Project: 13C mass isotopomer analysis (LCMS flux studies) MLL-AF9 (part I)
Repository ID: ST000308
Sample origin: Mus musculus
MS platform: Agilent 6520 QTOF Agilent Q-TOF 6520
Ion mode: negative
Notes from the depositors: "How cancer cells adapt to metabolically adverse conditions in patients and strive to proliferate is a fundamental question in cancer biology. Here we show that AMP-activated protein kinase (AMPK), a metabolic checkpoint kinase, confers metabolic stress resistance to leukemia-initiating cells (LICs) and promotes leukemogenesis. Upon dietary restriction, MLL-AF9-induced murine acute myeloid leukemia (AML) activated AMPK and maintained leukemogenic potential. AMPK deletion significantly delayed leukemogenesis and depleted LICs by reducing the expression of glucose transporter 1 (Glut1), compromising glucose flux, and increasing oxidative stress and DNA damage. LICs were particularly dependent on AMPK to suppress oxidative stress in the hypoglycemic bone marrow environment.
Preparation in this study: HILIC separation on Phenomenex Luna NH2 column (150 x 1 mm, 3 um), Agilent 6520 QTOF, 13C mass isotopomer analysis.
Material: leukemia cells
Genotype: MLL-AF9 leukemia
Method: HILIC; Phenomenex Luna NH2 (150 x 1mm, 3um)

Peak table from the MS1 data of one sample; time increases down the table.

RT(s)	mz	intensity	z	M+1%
852	225.085	1.6e3	-	-
853	503.008	1.8e3	-	-
854	311.096	4.0e3	1	17
854	250.057	2.1e3	-	-
854	272.099	1.4e3	-	-
854	448.061	1.4e3	-	-
856	487.279	2.7e3	-	-
857	171.075	4.8e3	-	-
857	296.013	1.5e3	-	-
858	78.959	3.7e3	-	-
858	329.091	2.1e3	-	-
858	251.056	2.0e3	-	-
858	124.006	1.7e3	-	-
859	258.037	4.7e3	-	-
859	486.247	1.7e3	-	-
859	389.121	1.6e3	-	-
860	345.088	3.9e3	-	-
860	171.005	2.2e3	-	-
861	246.019	1.5e3	-	-
861	304.062	1.3e3	-	-
861	517.272	1.2e3	-	-
862	220.032	5.4e3	-	-
862	122.985	2.0e3	-	-
862	248.044	1.6e3	-	-
862	513.292	1.6e3	-	-
862	486.246	1.5e3	-	-
862	219.037	1.3e3	-	-
863	371.242	2.8e3	-	-
863	271.157	1.8e3	-	-
863	390.132	1.3e3	-	-
864	644.318	3.0e3	2	74
864	388.130	2.7e3	-	-
864	332.917	2.3e3	-	-
864	502.252	1.3e3	-	-
865	347.095	1.8e3	-	-
865	261.054	1.5e3	-	-
865	630.303	1.5e3	2	93
865	444.235	1.3e3	-	-
865	246.024	1.3e3	-	-
866	469.284	2.9e3	-	-
866	327.030	2.4e3	-	-
866	357.227	1.7e3	-	-
866	465.147	1.7e3	-	-
866	527.270	1.3e3	-	-
867	467.275	2.7e3	-	-
867	727.284	2.6e3	-	-
867	409.233	2.0e3	-	-
868	343.210	4.2e3	-	-
868	776.380	1.6e3	-	-
868	320.092	1.6e3	-	-
869	689.319	2.5e3	2	66
869	437.265	1.7e3	-	-
869	623.251	1.4e3	-	-
870	491.727	4.9e3	2	52
870	395.255	4.4e3	1	24
870	859.369	2.1e3	-	-
870	417.211	2.0e3	-	-
870	511.125	2.0e3	-	-
870	329.195	1.8e3	-	-
870	429.234	1.3e3	-	-
870	489.259	1.3e3	-	-
871	141.066	2.8e3	-	-
871	403.193	1.5e3	-	-
872	315.180	4.0e3	-	-
872	145.060	3.4e3	-	-
872	364.021	2.6e3	1	38
872	199.073	2.5e3	-	-
872	913.386	2.1e3	-	-
872	283.264	1.9e3	-	-
872	489.141	1.8e3	-	-
872	99.055	1.5e3	-	-
872	193.096	1.2e3	-	-
873	796.227	5.0e3	1	45
873	197.055	4.3e3	-	-
873	198.086	3.8e3	-	-
873	127.051	3.2e3	-	-
873	311.090	2.6e3	-	-
873	386.015	2.2e3	-	-
873	167.043	2.0e3	-	-
873	980.158	1.9e3	1	45
873	216.097	1.8e3	-	-
873	818.207	1.6e3	1	39
873	211.085	1.3e3	-	-
874	657.119	2.9e3	1	43
874	181.060	2.4e3	-	-
874	185.057	2.3e3	-	-
874	262.085	2.2e3	-	-
874	613.159	1.9e3	-	-
874	958.191	1.7e3	1	45
874	231.041	1.7e3	-	-
874	410.049	1.4e3	-	-
874	301.164	1.4e3	-	-
874	238.080	1.4e3	-	-
874	714.335	1.3e3	-	-
875	381.995	4.0e3	-	-
875	184.107	3.0e3	-	-
875	179.044	3.0e3	-	-
875	171.080	1.8e3	-	-
875	519.236	1.4e3	-	-
875	914.389	1.4e3	-	-
875	507.157	1.2e3	-	-
876	155.081	4.3e3	-	-
876	603.292	4.1e3	1	26
876	153.065	3.5e3	-	-
876	628.294	2.6e3	1	47
876	432.181	2.2e3	-	-
876	673.090	1.9e3	1	33
876	423.286	1.8e3	-	-
876	523.189	1.3e3	-	-
877	289.068	2.5e3	-	-
877	643.293	2.5e3	1	58
877	682.300	2.0e3	2	53
877	599.321	1.3e3	-	-
878	287.149	2.0e3	-	-
878	388.013	1.3e3	-	-
879	241.107	1.3e3	-	-
880	615.261	5.3e3	-	-
880	585.252	3.3e3	-	-
880	311.094	1.6e3	-	-
881	1085.550	4.7e3	2	100
881	616.235	4.1e3	-	-
881	243.096	2.2e3	-	-
881	1114.061	2.0e3	2	124
881	458.221	1.5e3	-	-
881	171.136	1.5e3	-	-
882	145.094	1.9e3	-	-
882	325.170	1.7e3	-	-
882	342.165	1.5e3	-	-
882	502.229	1.5e3	-	-
882	617.248	1.4e3	-	-
882	606.276	1.4e3	-	-
883	479.167	5.3e3	1	28
883	567.296	4.5e3	-	-
883	320.079	3.3e3	-	-
883	543.245	2.4e3	-	-
883	760.295	1.8e3	1	49
884	568.298	4.1e3	-	-
884	240.098	2.8e3	-	-
884	569.300	2.7e3	1	46
884	376.126	2.6e3	-	-
884	660.129	2.6e3	-	-
884	227.102	2.3e3	-	-
884	766.326	1.6e3	1	57
884	192.958	1.5e3	-	-
884	415.175	1.3e3	-	-
885	196.108	1.5e3	-	-
885	390.134	1.4e3	-	-
885	472.229	1.3e3	-	-
886	239.057	2.3e3	-	-
886	723.331	1.4e3	1	49
886	333.113	1.4e3	-	-
886	359.150	1.3e3	-	-
887	392.144	3.6e3	-	-
887	465.160	1.9e3	1	50
887	275.094	1.9e3	-	-
887	271.156	1.5e3	-	-
888	289.087	1.6e3	-	-
889	519.110	5.7e3	-	-
889	388.144	1.5e3	-	-
889	263.004	1.4e3	-	-
889	522.119	1.2e3	-	-
890	305.085	1.9e3	-	-
890	618.235	1.8e3	-	-
891	332.915	2.9e3	-	-
891	289.097	2.4e3	-	-
891	327.032	2.1e3	-	-
891	195.810	2.0e3	-	-
891	330.073	1.9e3	-	-
891	237.041	1.8e3	-	-
891	374.150	1.5e3	-	-
892	249.037	4.3e3	-	-
892	358.130	3.5e3	-	-
892	372.139	2.8e3	1	37
892	501.260	1.6e3	-	-
892	304.062	1.6e3	-	-
892	317.103	1.4e3	-	-
892	187.097	1.4e3	-	-
893	447.092	4.4e3	1	27
893	134.893	3.8e3	-	-
893	224.023	3.7e3	-	-
893	399.051	2.1e3	-	-
893	332.114	2.1e3	-	-
893	346.126	1.9e3	-	-
893	185.057	1.9e3	-	-
893	225.043	1.5e3	-	-
894	203.067	5.9e3	-	-
894	279.099	2.9e3	-	-
894	211.025	1.8e3	-	-
894	285.103	1.4e3	-	-
894	290.091	1.3e3	-	-
895	208.934	3.8e3	-	-
895	315.041	3.0e3	-	-
895	727.267	3.0e3	1	41
895	157.085	2.4e3	-	-
895	258.077	1.6e3	-	-
895	124.006	1.4e3	-	-
895	380.906	1.3e3	1	42
895	423.094	1.3e3	-	-
896	271.155	1.9e3	-	-
896	243.156	1.9e3	-	-
